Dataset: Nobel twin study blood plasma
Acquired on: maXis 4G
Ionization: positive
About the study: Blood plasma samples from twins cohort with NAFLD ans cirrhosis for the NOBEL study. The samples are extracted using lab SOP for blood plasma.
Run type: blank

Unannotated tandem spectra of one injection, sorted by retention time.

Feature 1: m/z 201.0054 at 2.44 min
{84.9589, 0.220} {88.9901, 0.186} {118.0203, 0.157} {141.9592, 0.441} {143.0555, 0.161} {147.9714, 0.165} {155.1104, 0.191} {159.9716, 1.000} {177.9782, 0.174} {198.9807, 0.220}.

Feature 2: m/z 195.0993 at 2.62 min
{95.0867, 0.104} {151.0722, 0.091} {154.0020, 0.111} {155.0256, 0.091} {161.1343, 0.104} {170.9846, 0.096} {183.0324, 0.109} {185.0087, 0.111} {193.0878, 0.089} {195.0989, 1.000}.

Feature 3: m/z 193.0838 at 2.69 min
{80.9912, 0.216} {99.0021, 0.198} {99.0446, 0.189} {135.0443, 0.291} {148.0669, 0.189} {150.0135, 0.423} {157.0832, 0.229} {169.0265, 0.225} {170.9744, 0.361} {193.0844, 1.000}.

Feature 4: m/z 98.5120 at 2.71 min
{76.0186, 0.074} {77.9996, 0.076} {80.9928, 0.049} {86.9822, 0.062} {87.0036, 0.530} {88.0242, 0.315} {90.9502, 0.032} {96.0093, 1.000}.

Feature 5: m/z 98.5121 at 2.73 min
{77.9981, 0.074} {86.0118, 0.068} {87.0042, 1.000} {88.0078, 0.102} {88.0239, 0.354} {94.0249, 0.086} {96.0090, 0.921}.

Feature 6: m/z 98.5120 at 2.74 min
{77.0005, 0.040} {78.0016, 0.056} {80.0347, 0.049} {87.0049, 0.828} {88.0045, 0.033} {88.0231, 0.056} {90.9498, 0.049} {94.0282, 0.085} {95.9587, 0.046} {96.0092, 1.000}.

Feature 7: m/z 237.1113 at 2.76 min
{111.0826, 0.252} {123.0403, 0.244} {125.0019, 0.219} {152.0380, 0.189} {154.9424, 0.211} {169.0640, 0.267} {172.9843, 0.193} {177.0076, 0.207} {188.0257, 0.222} {237.1130, 1.000}.

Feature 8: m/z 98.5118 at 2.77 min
{77.9978, 0.213} {78.9957, 0.027} {79.0177, 0.040} {85.0217, 0.057} {86.9747, 0.046} {87.0038, 1.000} {88.0044, 0.086} {89.9415, 0.036} {95.0110, 0.039} {96.0092, 0.590}.

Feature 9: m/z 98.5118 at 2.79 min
{85.9944, 0.129} {87.0037, 1.000} {88.0225, 0.224} {96.0088, 0.815}.

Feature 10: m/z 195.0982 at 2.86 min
{123.0740, 0.211} {133.0834, 0.169} {135.0450, 0.459} {141.9714, 0.318} {154.1118, 0.211} {163.0644, 0.174} {173.1099, 0.190} {176.0785, 0.178} {190.9977, 0.178} {195.1009, 1.000}.

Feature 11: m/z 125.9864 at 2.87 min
{75.0246, 0.082} {80.9910, 0.138} {84.9597, 1.000} {85.0414, 0.101} {102.9591, 0.066} {109.0638, 0.085} {113.0382, 0.045} {115.9431, 0.056}.

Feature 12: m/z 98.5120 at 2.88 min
{87.0047, 1.000} {92.0049, 0.029} {94.8959, 0.031} {95.8977, 0.036} {96.0098, 0.750} {97.0070, 0.089}.

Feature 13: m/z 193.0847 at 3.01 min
{95.0884, 0.173} {101.0585, 0.181} {135.0441, 0.473} {150.0422, 0.219} {152.0364, 0.212} {169.0479, 0.169} {169.9878, 0.219} {170.9710, 0.469} {191.0663, 0.200} {193.0812, 1.000}.

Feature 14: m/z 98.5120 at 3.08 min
{86.0092, 0.044} {87.0038, 0.751} {88.0040, 0.032} {88.0236, 0.116} {88.9517, 0.035} {90.0829, 0.039} {90.9491, 0.021} {94.0273, 0.031} {96.0092, 1.000} {97.0109, 0.054}.

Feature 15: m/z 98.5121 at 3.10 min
{76.0183, 0.053} {77.9994, 0.314} {79.0203, 0.112} {79.0560, 0.049} {80.9723, 0.060} {87.0039, 1.000} {94.0283, 0.059} {96.0088, 0.559} {96.0301, 0.063} {97.0005, 0.045}.

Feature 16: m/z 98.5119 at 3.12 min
{77.9963, 0.268} {79.0165, 0.134} {80.9763, 0.087} {86.0070, 0.137} {87.0038, 0.810} {90.9475, 0.164} {96.0090, 1.000}.

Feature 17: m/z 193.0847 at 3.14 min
{80.9894, 0.273} {121.0641, 0.236} {132.0481, 0.342} {135.0442, 0.391} {151.1185, 0.230} {159.0482, 0.317} {161.9980, 0.248} {173.0509, 0.248} {175.0792, 0.255} {193.0832, 1.000}.

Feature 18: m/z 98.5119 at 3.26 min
{77.9980, 0.103} {87.0045, 0.688} {88.9546, 0.034} {90.9462, 0.041} {95.0099, 0.063} {95.9679, 0.054} {96.0097, 1.000}.

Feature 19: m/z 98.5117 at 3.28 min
{76.0184, 0.100} {78.0001, 0.138} {79.0200, 0.115} {80.9726, 0.129} {87.0047, 1.000} {87.0834, 0.126} {88.0065, 0.253} {88.0223, 0.415} {95.0107, 0.126} {96.0091, 0.794}.

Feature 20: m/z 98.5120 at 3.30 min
{81.0685, 0.071} {82.9960, 0.024} {85.0219, 0.105} {86.0071, 0.086} {87.0044, 0.891} {87.9690, 0.073} {88.0227, 0.140} {94.0332, 0.064} {96.0095, 1.000}.

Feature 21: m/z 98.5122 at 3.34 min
{77.9989, 0.180} {79.0195, 0.057} {86.0073, 0.076} {87.0049, 0.765} {88.0228, 0.241} {96.0096, 1.000}.

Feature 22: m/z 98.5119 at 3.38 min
{77.9985, 0.157} {79.0180, 0.118} {87.0045, 0.521} {88.0239, 0.060} {88.1055, 0.060} {96.0098, 1.000}.

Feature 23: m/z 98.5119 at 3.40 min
{74.9742, 0.034} {76.0175, 0.044} {77.9970, 0.057} {82.9982, 0.044} {87.0042, 1.000} {88.0243, 0.154} {94.0265, 0.034} {96.0092, 0.796} {96.1110, 0.042}.

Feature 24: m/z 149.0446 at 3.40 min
{84.9601, 0.780} {87.0412, 0.576} {99.0005, 0.763} {109.1016, 0.492} {116.0033, 0.627} {116.9781, 0.763} {122.0213, 0.356} {133.0132, 0.508} {134.0349, 0.492} {143.0380, 1.000}.

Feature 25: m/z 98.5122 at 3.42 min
{77.9973, 0.150} {80.0470, 0.060} {85.0212, 0.057} {86.0067, 0.064} {87.0038, 0.654} {87.9944, 0.049} {88.0229, 0.059} {89.0008, 0.047} {95.0329, 0.070} {96.0098, 1.000}.

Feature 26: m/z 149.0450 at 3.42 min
{80.9927, 0.375} {84.9587, 0.375} {93.0693, 0.432} {96.9923, 0.443} {98.0153, 0.500} {115.0018, 0.386} {121.1019, 0.386} {125.0016, 0.420} {137.0243, 0.614} {149.0471, 1.000}.

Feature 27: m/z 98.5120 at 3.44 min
{87.0048, 1.000} {96.0096, 0.456}.

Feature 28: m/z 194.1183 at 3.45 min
{107.9563, 0.233} {135.0405, 0.361} {139.0363, 0.252} {149.0200, 0.228} {150.9695, 0.307} {169.9950, 0.198} {171.0052, 0.208} {172.0630, 0.218} {176.0192, 0.243} {194.1200, 1.000}.

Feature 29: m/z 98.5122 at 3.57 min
{77.0430, 0.020} {77.9988, 0.057} {79.0193, 0.031} {86.0073, 0.027} {87.0032, 0.338} {88.0205, 0.025} {94.1044, 0.031} {95.0109, 0.034} {96.0094, 1.000} {97.0068, 0.023}.

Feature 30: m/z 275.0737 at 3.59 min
{177.9123, 0.164} {180.0919, 0.203} {215.0418, 0.190} {229.1341, 0.168} {233.0633, 0.230} {242.0900, 0.168} {245.0654, 0.429} {259.0948, 0.190} {265.9448, 0.230} {275.0755, 1.000}.

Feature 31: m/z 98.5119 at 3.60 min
{77.9948, 0.108} {81.0329, 0.121} {86.0063, 0.165} {87.0031, 0.511} {88.0230, 0.641} {96.0089, 1.000}.

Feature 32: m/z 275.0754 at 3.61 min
{181.1486, 0.170} {201.0100, 0.190} {202.9639, 0.223} {203.9435, 0.202} {204.0314, 0.190} {215.0452, 0.259} {221.0291, 0.182} {224.0904, 0.190} {258.0774, 0.182} {275.0715, 1.000}.

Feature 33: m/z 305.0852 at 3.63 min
{84.0785, 0.178} {113.0615, 0.182} {161.8778, 0.182} {189.9957, 0.215} {193.0303, 0.154} {202.0950, 0.190} {229.0806, 0.162} {241.1889, 0.186} {274.2609, 0.198} {305.0813, 1.000}.

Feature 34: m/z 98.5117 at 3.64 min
{79.0177, 0.049} {86.0083, 0.044} {87.0043, 0.513} {88.0241, 0.088} {95.0121, 0.044} {96.0091, 1.000}.

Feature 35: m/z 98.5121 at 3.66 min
{77.0010, 0.061} {80.9748, 0.061} {87.0036, 0.574} {88.0243, 0.274} {95.0167, 0.056} {96.0088, 1.000} {97.0091, 0.167}.

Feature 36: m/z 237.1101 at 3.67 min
{123.0408, 0.264} {135.0659, 0.181} {149.9406, 0.158} {154.9407, 0.181} {161.0962, 0.261} {165.0903, 0.161} {171.0105, 0.206} {179.1088, 0.197} {204.9952, 0.171} {237.1068, 1.000}.

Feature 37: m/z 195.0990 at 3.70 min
{98.1035, 0.371} {119.0837, 0.718} {135.0422, 0.500} {135.1106, 0.387} {137.1008, 0.621} {156.0242, 0.419} {158.9652, 0.379} {170.9732, 0.637} {182.9737, 0.387} {195.0954, 1.000}.

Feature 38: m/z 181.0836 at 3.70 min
{113.9655, 0.237} {120.9473, 0.163} {123.0783, 0.307} {139.9623, 0.187} {141.9565, 0.427} {157.9731, 0.200} {159.9686, 1.000} {161.0575, 0.163} {164.0601, 0.177} {177.9800, 0.143}.

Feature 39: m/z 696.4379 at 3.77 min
{89.0596, 0.481} {133.0836, 0.288} {177.1169, 0.250} {300.9836, 0.141} {308.0858, 0.136} {501.0604, 0.160} {544.2518, 0.147} {679.4076, 0.649} {680.4153, 0.410} {696.4429, 1.000}.

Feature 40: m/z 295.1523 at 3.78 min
{123.0805, 0.256} {125.9621, 0.209} {137.0928, 0.218} {181.0809, 0.214} {197.9204, 0.205} {223.0585, 0.222} {223.0943, 0.449} {237.1000, 0.235} {277.1481, 0.286} {295.1540, 1.000}.

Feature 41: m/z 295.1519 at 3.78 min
{177.0888, 0.164} {202.1113, 0.076} {223.0935, 0.084} {236.0144, 0.078} {236.1130, 0.080} {237.1113, 0.138} {240.0912, 0.082} {272.1010, 0.078} {293.1253, 0.088} {295.1523, 1.000}.

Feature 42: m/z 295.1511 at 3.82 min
{83.0502, 0.100} {123.0429, 0.110} {123.0787, 0.100} {129.0952, 0.118} {137.0552, 0.183} {181.0838, 0.112} {235.1372, 0.100} {285.1180, 0.098} {293.1308, 0.280} {295.1503, 1.000}.

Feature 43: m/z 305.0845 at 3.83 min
{95.0859, 0.210} {97.0668, 0.162} {103.0386, 0.252} {121.9797, 0.136} {132.9611, 0.159} {138.0445, 0.172} {154.9380, 0.165} {219.9936, 0.162} {275.0817, 0.139} {305.0855, 1.000}.

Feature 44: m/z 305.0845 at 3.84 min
{113.0604, 0.139} {117.0917, 0.133} {123.0821, 0.136} {134.0583, 0.133} {170.0607, 0.125} {179.0432, 0.148} {211.0208, 0.180} {213.9764, 0.128} {275.0763, 0.168} {305.0833, 1.000}.

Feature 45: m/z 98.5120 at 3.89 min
{79.0154, 0.039} {87.0040, 1.000} {96.0102, 0.695} {96.9087, 0.076}.

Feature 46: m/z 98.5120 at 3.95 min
{77.9986, 0.141} {86.0070, 0.086} {87.0034, 0.706} {88.0217, 0.134} {95.0129, 0.066} {96.0090, 1.000} {97.0097, 0.088}.

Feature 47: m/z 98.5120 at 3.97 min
{77.9970, 0.030} {79.0189, 0.187} {86.0056, 0.070} {87.0039, 0.718} {88.0238, 0.086} {95.0140, 0.062} {96.0098, 1.000}.

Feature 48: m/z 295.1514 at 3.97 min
{81.0703, 0.192} {123.0413, 0.204} {125.0208, 0.250} {144.0736, 0.204} {177.0877, 0.338} {181.0825, 0.461} {213.9354, 0.177} {217.1199, 0.235} {271.0827, 0.181} {295.1528, 1.000}.

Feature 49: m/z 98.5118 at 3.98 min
{77.9959, 0.043} {87.0037, 0.552} {88.0216, 0.084} {96.0091, 1.000}.

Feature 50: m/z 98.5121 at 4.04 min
{87.0048, 1.000} {88.0032, 0.070} {96.0101, 0.958} {97.0104, 0.093}.

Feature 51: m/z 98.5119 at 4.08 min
{76.0188, 0.068} {85.0237, 0.058} {87.0039, 0.947} {95.0095, 0.073} {96.0095, 1.000} {96.9666, 0.043}.

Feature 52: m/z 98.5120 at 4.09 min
{77.9996, 0.214} {78.9890, 0.057} {79.0161, 0.054} {80.9759, 0.025} {86.9715, 0.053} {87.0043, 1.000} {90.0526, 0.050} {94.0183, 0.044} {95.0107, 0.044} {96.0090, 0.623}.

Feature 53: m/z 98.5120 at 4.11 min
{76.0161, 0.054} {85.0232, 0.065} {87.0045, 0.448} {88.0251, 0.121} {94.0269, 0.047} {95.0297, 0.035} {96.0089, 1.000} {97.0101, 0.047}.

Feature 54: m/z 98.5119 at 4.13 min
{76.0166, 0.105} {77.9978, 0.242} {80.8868, 0.085} {80.9867, 0.023} {82.0629, 0.107} {86.0074, 0.076} {87.0039, 1.000} {88.0235, 0.280} {96.0094, 0.783}.

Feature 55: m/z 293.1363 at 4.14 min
{81.0696, 0.194} {97.9904, 0.253} {135.0857, 0.207} {142.9971, 0.207} {164.0615, 0.240} {192.0030, 0.194} {220.0641, 0.266} {235.1153, 0.236} {274.0374, 0.194} {293.1351, 1.000}.

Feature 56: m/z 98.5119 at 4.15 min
{79.0205, 0.080} {82.9962, 0.054} {87.0040, 1.000} {88.0237, 0.096} {90.9475, 0.043} {96.0096, 0.533} {97.0094, 0.065}.

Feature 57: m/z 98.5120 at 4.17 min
{77.9993, 0.076} {79.0172, 0.077} {82.0621, 0.058} {87.0032, 0.480} {87.0766, 0.042} {88.0192, 0.051} {90.0133, 0.051} {90.9510, 0.050} {95.9259, 0.048} {96.0089, 1.000}.

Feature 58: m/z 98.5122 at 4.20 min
{77.9988, 0.058} {79.0169, 0.044} {87.0036, 0.930} {88.0227, 0.332} {95.0165, 0.086} {96.0095, 1.000} {96.9963, 0.068}.

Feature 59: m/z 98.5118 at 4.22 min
{77.9980, 0.110} {82.9975, 0.060} {85.0237, 0.105} {87.0042, 1.000} {88.0231, 0.239} {94.0278, 0.094} {96.0089, 0.437} {97.0076, 0.046}.

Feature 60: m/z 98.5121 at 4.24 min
{77.9953, 0.080} {85.0220, 0.070} {86.0063, 0.056} {87.0041, 1.000} {88.0229, 0.121} {95.0116, 0.114} {96.0092, 0.548} {96.0960, 0.059}.

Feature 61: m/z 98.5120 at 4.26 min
{77.9686, 0.043} {77.9995, 0.226} {86.0068, 0.054} {87.0050, 0.979} {88.0051, 0.076} {88.0242, 0.285} {95.0108, 0.040} {95.0329, 0.057} {96.0091, 1.000} {96.0667, 0.046}.

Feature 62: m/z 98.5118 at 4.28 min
{78.0010, 0.129} {80.0338, 0.140} {80.9913, 0.266} {84.9575, 0.085} {86.0026, 0.048} {86.0639, 0.144} {87.0043, 1.000} {88.0209, 0.465} {95.0113, 0.129} {96.0087, 0.948}.

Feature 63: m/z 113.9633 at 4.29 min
{85.0673, 0.109} {90.9455, 0.167} {95.0865, 0.109} {97.0294, 0.172} {97.0640, 0.158} {98.0092, 0.244} {108.9567, 0.145} {113.9651, 1.000}.

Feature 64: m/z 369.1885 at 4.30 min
{95.0493, 0.164} {118.9852, 0.168} {128.0813, 0.151} {135.0444, 0.168} {181.0935, 0.303} {182.0869, 0.240} {191.1057, 0.158} {237.1101, 0.211} {255.1199, 0.151} {369.1867, 1.000}.

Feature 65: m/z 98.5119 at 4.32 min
{81.9594, 0.041} {86.0123, 0.083} {87.0042, 0.441} {95.0092, 0.061} {96.0096, 1.000}.

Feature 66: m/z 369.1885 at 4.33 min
{117.9822, 0.180} {248.9764, 0.160} {277.2194, 0.156} {306.9905, 0.197} {343.8357, 0.194} {347.0634, 0.190} {348.0063, 0.398} {367.1673, 0.231} {367.2020, 0.446} {369.1897, 1.000}.

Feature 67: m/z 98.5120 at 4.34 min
{80.9918, 0.069} {86.0441, 0.099} {87.0039, 0.336} {96.0088, 1.000}.

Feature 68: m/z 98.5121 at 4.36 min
{77.8743, 0.066} {77.9989, 0.091} {79.0162, 0.070} {87.0042, 0.903} {88.0238, 0.184} {94.0301, 0.078} {96.0087, 1.000} {96.1029, 0.068} {97.0096, 0.125}.

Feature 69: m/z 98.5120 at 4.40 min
{77.9980, 0.053} {79.0202, 0.066} {87.0047, 0.904} {88.0232, 0.153} {90.9507, 0.028} {96.0100, 1.000}.

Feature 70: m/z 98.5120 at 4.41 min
{77.9996, 0.077} {82.9946, 0.052} {87.0035, 0.957} {88.0084, 0.051} {88.0224, 0.124} {96.0086, 1.000}.

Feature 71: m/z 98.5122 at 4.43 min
{76.0180, 0.087} {77.0000, 0.100} {86.9810, 0.117} {87.0035, 1.000} {87.9996, 0.066} {88.0227, 0.087} {91.1129, 0.055} {95.0071, 0.106} {96.0088, 0.970}.

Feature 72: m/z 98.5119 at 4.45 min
{77.9988, 0.072} {87.0038, 1.000} {87.9910, 0.061} {88.0237, 0.121} {94.0302, 0.104} {96.0087, 0.742} {97.0087, 0.160}.

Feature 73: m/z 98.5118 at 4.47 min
{79.0157, 0.035} {85.0238, 0.032} {87.0032, 0.503} {88.0205, 0.143} {90.9464, 0.021} {94.0281, 0.072} {95.0115, 0.080} {96.0091, 1.000}.

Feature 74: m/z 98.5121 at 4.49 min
{75.0284, 0.082} {85.0223, 0.033} {87.0042, 1.000} {88.9534, 0.066} {96.0097, 0.861}.

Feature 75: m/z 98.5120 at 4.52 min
{78.0008, 0.098} {79.0153, 0.051} {87.0032, 0.833} {88.0041, 0.129} {88.0233, 0.270} {90.9469, 0.052} {90.9866, 0.095} {96.0095, 1.000} {96.9993, 0.066} {97.0112, 0.093}.

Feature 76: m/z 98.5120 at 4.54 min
{76.0188, 0.054} {77.9984, 0.044} {87.0036, 0.490} {88.0208, 0.097} {90.9471, 0.044} {90.9830, 0.079} {96.0089, 1.000}.

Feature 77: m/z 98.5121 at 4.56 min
{87.0042, 0.365} {87.0835, 0.122} {88.0231, 0.118} {96.0104, 1.000} {96.0713, 0.040}.

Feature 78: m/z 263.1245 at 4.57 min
{84.9603, 0.242} {85.0285, 0.155} {105.0347, 0.171} {124.0058, 0.165} {144.1189, 0.143} {161.0967, 0.230} {166.9464, 0.183} {201.9697, 0.146} {240.0341, 0.149} {263.1259, 1.000}.

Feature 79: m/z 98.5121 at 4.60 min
{87.0047, 0.792} {88.0210, 0.137} {90.9508, 0.109} {91.0358, 0.053} {96.0085, 1.000}.

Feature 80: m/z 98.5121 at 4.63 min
{85.0221, 0.063} {87.0042, 0.606} {95.0101, 0.079} {96.0096, 1.000}.

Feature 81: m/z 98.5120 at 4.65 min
{79.0185, 0.040} {83.0442, 0.046} {85.0189, 0.070} {86.0051, 0.086} {87.0041, 0.805} {88.0253, 0.056} {90.8815, 0.120} {91.0207, 0.083} {96.0093, 1.000} {96.9989, 0.136}.

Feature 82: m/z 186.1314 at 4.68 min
{75.0252, 0.219} {84.9596, 0.360} {115.9590, 0.130} {123.0318, 0.171} {128.9420, 0.144} {143.9985, 0.249} {162.0055, 0.125} {163.1168, 1.000} {163.9382, 0.125} {164.1156, 0.225}.

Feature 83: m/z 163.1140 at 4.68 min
{120.9815, 0.296} {127.0950, 0.415} {137.0112, 0.316} {139.0100, 0.335} {142.0252, 0.316} {143.0575, 0.296} {149.0647, 0.480} {150.0507, 0.342} {153.9579, 0.290} {163.1115, 1.000}.

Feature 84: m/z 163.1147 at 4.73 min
{75.0187, 0.119} {84.9614, 0.170} {137.0561, 0.213} {145.0636, 0.247} {145.1072, 0.145} {153.0260, 0.105} {155.0841, 0.102} {158.0689, 0.131} {160.9879, 0.114} {163.1128, 1.000}.

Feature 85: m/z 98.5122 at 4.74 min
{77.9977, 0.048} {86.0038, 0.058} {87.0035, 0.802} {92.0087, 0.033} {95.0130, 0.133} {96.0090, 1.000}.

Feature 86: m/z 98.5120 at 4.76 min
{78.0002, 0.142} {86.0929, 0.062} {87.0044, 0.892} {88.0083, 0.068} {88.0240, 0.521} {90.9466, 0.064} {94.0280, 0.064} {95.0089, 0.123} {96.0094, 1.000}.

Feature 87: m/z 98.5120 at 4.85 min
{77.9995, 0.310} {86.0039, 0.064} {87.0047, 1.000} {87.1071, 0.028} {88.0171, 0.069} {90.9438, 0.054} {96.0097, 0.861} {96.1091, 0.045}.

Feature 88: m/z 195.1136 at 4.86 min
{84.9585, 0.102} {118.9540, 0.102} {130.0522, 0.083} {135.0430, 0.211} {137.0344, 0.092} {151.9763, 0.100} {168.1230, 0.123} {170.9783, 0.166} {183.0924, 0.102} {195.1143, 1.000}.

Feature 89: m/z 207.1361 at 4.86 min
{84.9669, 0.134} {146.1087, 0.166} {164.1123, 0.137} {165.1152, 0.141} {166.1029, 0.152} {167.0825, 0.137} {172.0762, 0.202} {174.0699, 0.148} {196.1039, 0.137} {207.1373, 1.000}.

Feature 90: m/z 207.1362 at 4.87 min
{79.0218, 0.160} {123.0329, 0.160} {125.9884, 0.265} {136.0762, 0.211} {144.0000, 0.171} {149.1359, 0.146} {153.0716, 0.167} {185.0156, 0.149} {188.0717, 0.236} {207.1374, 1.000}.

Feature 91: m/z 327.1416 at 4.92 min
{123.0427, 0.557} {137.0574, 1.000} {137.0971, 0.242} {138.0594, 0.256} {164.0847, 0.238} {197.0791, 0.612} {243.1023, 0.385} {251.1245, 0.267} {325.1662, 0.234} {327.1455, 0.703}.

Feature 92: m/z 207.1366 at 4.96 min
{109.0620, 0.154} {129.0905, 0.158} {155.0889, 0.167} {161.1330, 0.167} {167.0257, 0.192} {170.9939, 0.179} {178.0285, 0.204} {183.0293, 0.200} {184.9126, 0.171} {207.1326, 1.000}.

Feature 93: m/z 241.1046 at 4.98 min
{137.0376, 0.077} {137.0909, 0.065} {141.9583, 0.207} {155.8799, 0.064} {159.9685, 0.099} {169.0899, 0.085} {185.9829, 0.097} {199.9432, 0.066} {211.0164, 0.089} {241.1060, 1.000}.

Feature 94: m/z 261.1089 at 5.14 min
{137.0489, 0.195} {166.0776, 0.151} {176.9770, 0.159} {183.0352, 0.175} {193.0466, 0.179} {203.1082, 0.255} {214.2283, 0.171} {228.2119, 0.167} {243.1729, 0.155} {261.1078, 1.000}.

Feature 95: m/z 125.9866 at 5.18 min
{83.0421, 0.191} {84.9595, 1.000} {90.8904, 0.105} {102.0074, 0.145} {103.0167, 0.125} {106.9088, 0.099} {109.1421, 0.053} {111.9909, 0.135}.

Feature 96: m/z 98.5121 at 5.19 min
{77.0003, 0.088} {87.0033, 0.458} {94.0240, 0.071} {94.9854, 0.075} {96.0093, 1.000} {96.9943, 0.068}.

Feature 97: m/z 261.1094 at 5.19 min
{102.9504, 0.554} {107.0731, 0.770} {117.0398, 0.554} {159.9733, 0.554} {176.9818, 1.000} {206.9732, 0.541} {215.9254, 0.554} {235.0925, 0.541} {238.0959, 0.648} {252.1201, 0.703}.

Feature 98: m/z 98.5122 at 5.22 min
{77.9997, 0.072} {80.9447, 0.077} {84.0207, 0.026} {87.0042, 0.861} {88.0218, 0.150} {88.9263, 0.022} {96.0095, 1.000} {97.0108, 0.061}.

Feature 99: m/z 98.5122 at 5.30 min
{87.0045, 1.000} {88.0254, 0.110} {96.0107, 0.801}.

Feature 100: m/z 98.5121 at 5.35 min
{77.9988, 0.260} {78.8693, 0.026} {79.0056, 0.074} {79.0312, 0.045} {87.0048, 0.737} {88.0216, 0.243} {96.0087, 1.000}.

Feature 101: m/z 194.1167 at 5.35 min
{94.0246, 0.179} {135.0446, 0.504} {137.0632, 0.158} {149.0628, 0.201} {159.1200, 0.278} {170.0759, 0.205} {170.9785, 0.350} {172.9843, 0.295} {174.0343, 0.158} {194.1160, 1.000}.

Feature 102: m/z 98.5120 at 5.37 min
{77.9993, 0.203} {79.0126, 0.029} {87.0037, 0.973} {87.0914, 0.083} {88.0221, 0.242} {96.0099, 1.000}.

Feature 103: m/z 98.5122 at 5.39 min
{77.9990, 0.049} {79.0162, 0.078} {79.0518, 0.047} {86.9302, 0.054} {87.0042, 0.583} {88.0218, 0.068} {95.0093, 0.044} {96.0093, 1.000}.

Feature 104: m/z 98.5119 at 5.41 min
{77.9990, 0.144} {85.0226, 0.060} {85.9372, 0.040} {86.0034, 0.053} {87.0039, 0.582} {88.0233, 0.114} {93.0199, 0.057} {95.0098, 0.021} {96.0087, 1.000} {97.0077, 0.047}.

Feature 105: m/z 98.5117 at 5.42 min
{77.9986, 0.129} {82.9967, 0.071} {85.0232, 0.046} {87.0041, 0.803} {88.0230, 0.357} {89.8631, 0.035} {96.0095, 1.000}.

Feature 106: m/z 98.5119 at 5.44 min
{77.9992, 0.087} {86.0055, 0.077} {87.0036, 1.000} {87.0498, 0.049} {88.0222, 0.130} {95.0112, 0.076} {96.0090, 0.775} {96.0334, 0.104} {97.0105, 0.053}.

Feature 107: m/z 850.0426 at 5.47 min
{218.0842, 0.265} {237.1103, 0.245} {250.8442, 0.265} {271.1191, 0.225} {602.0247, 0.319} {807.9935, 1.000} {808.9949, 0.255} {845.6873, 0.274} {848.1721, 0.299} {850.0490, 0.363}.

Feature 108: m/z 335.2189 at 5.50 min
{81.0683, 0.143} {98.0942, 0.169} {151.0081, 0.150} {195.0598, 0.154} {203.1001, 0.184} {216.8774, 0.195} {270.9172, 0.150} {272.1320, 0.147} {277.1618, 0.147} {335.2180, 1.000}.

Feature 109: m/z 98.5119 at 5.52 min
{76.0149, 0.107} {81.9587, 0.084} {87.0043, 0.660} {87.9896, 0.123} {88.0036, 0.169} {94.0292, 0.110} {96.0100, 1.000} {96.9530, 0.092}.

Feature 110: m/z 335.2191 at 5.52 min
{85.0991, 0.196} {110.0992, 0.265} {149.1370, 0.216} {185.0520, 0.235} {231.0341, 0.240} {246.9378, 0.235} {277.0242, 0.255} {333.1649, 0.240} {333.2185, 0.216} {335.2190, 1.000}.

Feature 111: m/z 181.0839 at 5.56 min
{83.0881, 0.228} {97.0301, 0.178} {107.9507, 0.169} {135.0853, 0.192} {139.9654, 0.343} {141.9572, 0.470} {159.9679, 0.475} {166.0240, 0.187} {167.0348, 0.183} {181.0838, 1.000}.

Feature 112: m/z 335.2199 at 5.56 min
{101.0587, 0.245} {102.0661, 0.202} {142.9787, 0.332} {151.0765, 0.221} {161.1322, 0.212} {198.0200, 0.212} {242.9453, 0.236} {277.1815, 0.207} {319.2293, 0.212} {335.2180, 1.000}.

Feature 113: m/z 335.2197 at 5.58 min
{192.8861, 0.158} {202.9348, 0.148} {253.0478, 0.138} {261.0079, 0.191} {265.0176, 0.164} {268.9890, 0.148} {281.0471, 0.145} {299.0601, 0.141} {304.0026, 0.164} {335.2186, 1.000}.

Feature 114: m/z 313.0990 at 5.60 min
{97.1021, 0.181} {188.0788, 0.253} {203.0308, 0.203} {221.1492, 0.253} {235.0268, 0.211} {280.1099, 0.203} {295.0825, 0.283} {296.2587, 0.224} {311.2182, 0.287} {313.0987, 1.000}.

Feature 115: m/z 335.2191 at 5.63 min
{135.0779, 0.160} {139.0040, 0.213} {148.0479, 0.164} {158.0535, 0.195} {178.0565, 0.153} {222.0668, 0.206} {250.9728, 0.146} {279.1955, 0.150} {302.8679, 0.178} {335.2164, 1.000}.

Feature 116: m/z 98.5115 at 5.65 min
{77.9994, 0.124} {86.0071, 0.112} {87.0049, 0.807} {88.0237, 0.109} {94.0298, 0.102} {96.0096, 1.000}.

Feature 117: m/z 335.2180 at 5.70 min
{117.9916, 0.095} {162.1044, 0.099} {175.1134, 0.105} {179.1052, 0.156} {251.9045, 0.121} {275.0784, 0.107} {291.0819, 0.121} {293.0810, 0.103} {333.2046, 0.131} {335.2187, 1.000}.

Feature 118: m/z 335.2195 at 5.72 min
{109.0706, 0.079} {173.0097, 0.094} {173.0957, 0.090} {203.0202, 0.096} {219.1431, 0.098} {238.9685, 0.083} {259.0136, 0.081} {273.2171, 0.090} {312.6622, 0.086} {335.2187, 1.000}.
